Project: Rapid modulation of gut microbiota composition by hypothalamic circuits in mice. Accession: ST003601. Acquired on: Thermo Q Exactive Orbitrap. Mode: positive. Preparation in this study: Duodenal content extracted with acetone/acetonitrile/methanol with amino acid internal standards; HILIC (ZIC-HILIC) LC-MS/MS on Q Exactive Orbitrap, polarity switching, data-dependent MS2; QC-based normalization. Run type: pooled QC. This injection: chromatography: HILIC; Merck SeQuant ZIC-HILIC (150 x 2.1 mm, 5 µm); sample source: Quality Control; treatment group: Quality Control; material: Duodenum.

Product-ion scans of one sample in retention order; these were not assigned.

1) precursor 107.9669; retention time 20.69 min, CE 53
[63.0000,100];
[66.0101,24]

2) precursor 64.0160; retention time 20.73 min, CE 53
[64.0182,100];
[54.7125,85]

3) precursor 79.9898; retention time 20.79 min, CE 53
[69.4840,100];
[60.8148,89];
[51.4103,71]

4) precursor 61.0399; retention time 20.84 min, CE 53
[61.0399,100];
[56.7056,18];
[52.8272,16];
[53.3851,15];
[55.1894,15]

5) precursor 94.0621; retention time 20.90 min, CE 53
[52.0186,100];
[66.2455,89];
[54.7074,83];
[65.9506,80];
[66.2318,79];
[51.4162,72]

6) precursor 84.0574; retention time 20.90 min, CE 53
[56.0498,100];
[80.1886,36];
[51.5857,34];
[64.6133,31]

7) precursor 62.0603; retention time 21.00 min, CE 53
[62.0603,100];
[52.7036,7]

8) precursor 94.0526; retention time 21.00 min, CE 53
[52.0186,100];
[65.9138,46]

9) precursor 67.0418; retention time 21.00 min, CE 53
[51.1971,100];
[56.7006,97]

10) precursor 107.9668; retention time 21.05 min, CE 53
[62.9998,100];
[92.0039,31]

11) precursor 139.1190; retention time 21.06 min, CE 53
[92.1101,100];
[121.0395,26];
[92.0038,21]

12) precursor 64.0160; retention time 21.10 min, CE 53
[64.0184,100];
[54.5404,35];
[54.8306,31];
[58.7624,31]

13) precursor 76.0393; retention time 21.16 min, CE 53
[58.0655,100]

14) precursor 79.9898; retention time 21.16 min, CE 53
[68.6477,100];
[68.6514,67];
[63.8044,63];
[58.1281,61];
[52.4301,56]

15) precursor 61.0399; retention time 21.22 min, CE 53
[61.0399,100];
[61.0844,66];
[61.0288,31];
[61.0780,11]

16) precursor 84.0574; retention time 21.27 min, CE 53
[56.0499,100];
[84.0557,62]

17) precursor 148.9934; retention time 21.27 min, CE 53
[107.9668,100];
[83.5683,75];
[128.8380,69];
[59.7474,66];
[69.3843,66];
[53.5474,63];
[55.8465,62]

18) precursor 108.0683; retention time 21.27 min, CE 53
[62.9998,100];
[62.0179,24]

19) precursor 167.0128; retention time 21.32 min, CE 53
[121.0844,100];
[104.0576,29];
[84.9596,23];
[120.0807,22];
[161.8606,11];
[65.9159,10]

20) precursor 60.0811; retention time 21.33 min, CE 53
[60.0811,100];
[60.0448,6];
[60.0559,2]

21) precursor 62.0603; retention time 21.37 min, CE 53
[62.0603,100];
[60.1478,8]

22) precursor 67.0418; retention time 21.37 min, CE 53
[53.0541,100];
[56.7218,95]

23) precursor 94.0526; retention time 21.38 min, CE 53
[57.1993,100]

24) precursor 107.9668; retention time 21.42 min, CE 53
[62.9999,100];
[84.0032,32];
[59.2807,29];
[58.5162,24];
[51.6236,22]

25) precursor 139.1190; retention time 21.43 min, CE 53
[92.1106,100];
[92.0020,27];
[74.0869,22]

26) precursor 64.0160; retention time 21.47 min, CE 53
[62.4734,100];
[60.9581,99]

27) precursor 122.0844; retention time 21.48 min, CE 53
[77.0913,100];
[59.0679,39];
[83.8701,12];
[63.0024,11]

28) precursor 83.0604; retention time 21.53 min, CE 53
[83.0605,100];
[51.8014,19]

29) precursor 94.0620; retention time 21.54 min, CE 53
[72.1538,100];
[94.0654,96];
[66.5967,91];
[89.6556,86];
[51.7123,72]

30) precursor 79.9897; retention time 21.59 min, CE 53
[63.4397,100];
[56.4246,96];
[56.6453,88];
[58.6290,84];
[57.1496,79]

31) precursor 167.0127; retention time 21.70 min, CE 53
[121.0845,100];
[104.0579,24];
[120.0805,16];
[121.0769,14];
[84.9597,11];
[146.0445,11];
[70.0658,10]

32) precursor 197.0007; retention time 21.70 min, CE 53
[60.0568,100];
[150.9693,62];
[72.9372,60];
[155.9737,60];
[173.9848,59];
[91.9997,41];
[63.0173,40];
[92.0048,38];
[69.9329,34];
[51.9385,29]

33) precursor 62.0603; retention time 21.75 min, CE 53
[62.0603,100]

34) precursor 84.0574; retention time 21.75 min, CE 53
[56.0498,100];
[57.9530,36]

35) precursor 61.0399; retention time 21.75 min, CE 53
[61.0399,100];
[61.0844,74];
[61.0286,45]

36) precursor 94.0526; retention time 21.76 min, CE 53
[52.0186,100];
[92.0024,71];
[77.0023,61];
[56.0566,46];
[56.9351,46]

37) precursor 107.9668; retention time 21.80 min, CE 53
[63.0000,100];
[92.0022,34];
[95.1828,33];
[64.4659,30];
[55.7875,29];
[61.2813,26];
[63.5908,25]

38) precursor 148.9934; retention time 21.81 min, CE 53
[91.4063,100];
[78.8040,96];
[101.1027,93];
[52.7049,88];
[58.6391,87];
[141.3064,86];
[96.0263,85];
[68.5627,83];
[80.3529,83];
[73.4559,81];
[59.2794,80];
[79.5113,80];
[52.3801,77]

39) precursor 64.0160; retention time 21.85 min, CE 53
[64.0183,100];
[51.3438,32]

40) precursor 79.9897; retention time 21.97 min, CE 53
[60.3809,100];
[52.0185,85]

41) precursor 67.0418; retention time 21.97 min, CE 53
[65.2566,100];
[52.5964,99];
[51.2026,90]

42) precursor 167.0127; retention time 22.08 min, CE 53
[121.0845,100];
[104.0578,59];
[92.0046,22];
[58.0666,13]

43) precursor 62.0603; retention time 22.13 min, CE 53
[62.0604,100];
[55.9227,7]

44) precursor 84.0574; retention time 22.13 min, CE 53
[56.0497,100]

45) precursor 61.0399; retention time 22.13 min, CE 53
[61.0399,100];
[58.3446,13];
[53.5497,12]

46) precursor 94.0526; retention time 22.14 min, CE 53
[84.4987,100];
[91.4822,94];
[58.0787,86];
[53.7630,67]

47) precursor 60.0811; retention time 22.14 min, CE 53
[60.0811,100];
[60.0447,5];
[60.0560,2]

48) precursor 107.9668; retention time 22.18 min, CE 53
[62.9998,100];
[86.9790,33];
[73.0117,28]

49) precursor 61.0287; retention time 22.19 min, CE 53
[61.0287,100];
[57.1635,20];
[55.2547,16]

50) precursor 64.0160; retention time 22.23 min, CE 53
[64.0188,100];
[61.2874,51];
[55.6252,46];
[53.0075,44]

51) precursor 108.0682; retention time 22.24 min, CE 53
[63.0000,100];
[92.0036,62];
[106.2313,44];
[88.7828,39];
[68.4714,36];
[61.5223,33]

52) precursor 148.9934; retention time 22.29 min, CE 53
[96.9618,100];
[86.7111,87];
[93.4455,84];
[77.5686,83];
[54.4020,76];
[60.4765,72];
[61.5785,71];
[53.8515,67]

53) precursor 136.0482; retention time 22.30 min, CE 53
[119.0355,100];
[91.0546,28];
[92.0245,28];
[67.0293,14]

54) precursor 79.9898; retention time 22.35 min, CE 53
[76.4256,100]

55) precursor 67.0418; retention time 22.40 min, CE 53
[62.2346,100];
[65.3483,89]

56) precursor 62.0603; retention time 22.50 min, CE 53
[62.0603,100];
[55.1943,8]

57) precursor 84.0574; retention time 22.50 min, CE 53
[56.0498,100];
[54.5783,37];
[59.2343,36];
[51.3849,33]

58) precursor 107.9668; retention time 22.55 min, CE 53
[62.9998,100];
[72.0808,38];
[103.9330,31];
[92.0058,27];
[84.0103,24]

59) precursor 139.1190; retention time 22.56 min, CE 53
[92.1103,100];
[127.0655,18];
[139.1222,18];
[59.9204,17];
[69.8993,16]

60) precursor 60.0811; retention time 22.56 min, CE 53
[60.0811,100];
[60.0447,6];
[60.0559,3]

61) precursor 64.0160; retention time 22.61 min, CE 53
[64.0185,100];
[57.4555,51];
[51.1869,49];
[55.5399,46]

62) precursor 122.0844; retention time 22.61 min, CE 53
[75.0757,100];
[105.0699,38];
[122.0849,19];
[92.0038,7];
[79.0544,4];
[95.0496,3];
[96.0442,3];
[109.8962,2];
[53.9944,2]

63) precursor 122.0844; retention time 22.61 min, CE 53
[77.0911,100];
[59.0681,80];
[50.8307,18];
[58.4197,16]
